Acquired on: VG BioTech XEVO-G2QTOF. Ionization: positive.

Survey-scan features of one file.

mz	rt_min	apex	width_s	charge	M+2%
181.985	12.81	2.9e2	1	-	-
259.890	12.81	2.8e2	1	-	-
275.892	12.82	5.8e2	2	-	-
117.936	12.82	2.8e2	0	-	-
172.979	12.82	3.9e2	1	-	-
170.469	12.82	3.0e2	1	-	-
304.893	12.82	6.3e2	2	-	-
156.971	12.82	5.4e2	1	-	-
172.959	12.82	3.1e2	1	-	-
306.890	12.82	3.0e2	0	-	-
227.982	12.82	3.0e2	2	-	-
138.994	12.83	4.4e2	2	-	-
130.008	12.83	3.9e2	3	-	-
160.961	12.83	3.1e2	1	-	-
301.884	12.83	2.7e2	1	-	-
304.887	12.83	6.8e2	2	-	-
227.987	12.83	4.0e2	1	-	-
188.979	12.83	2.8e2	1	-	-
139.964	12.83	6.4e2	3	-	-
241.882	12.83	4.6e2	2	-	-
149.954	12.84	5.4e2	1	-	-
341.925	12.84	2.9e2	2	-	-
149.956	12.84	6.1e2	3	-	-
127.456	12.84	3.1e2	2	-	-
184.966	12.84	2.8e2	1	-	-
168.485	12.84	4.4e2	1	-	-
263.866	12.84	3.2e2	1	-	-
179.992	12.84	3.1e2	1	-	-
127.459	12.84	2.9e2	1	-	-
200.993	12.84	6.8e2	1	-	-
137.968	12.84	4.4e2	1	-	-
146.975	12.85	5.6e2	3	-	-
111.984	12.85	5.6e2	3	-	-
148.471	12.85	4.0e2	1	-	-
200.971	12.85	3.0e2	1	-	-
227.982	12.85	3.0e2	3	-	-
201.978	12.85	6.0e2	1	-	-
144.979	12.85	3.6e2	1	-	-
142.988	12.85	3.0e2	1	-	-
160.965	12.85	2.9e2	1	-	-
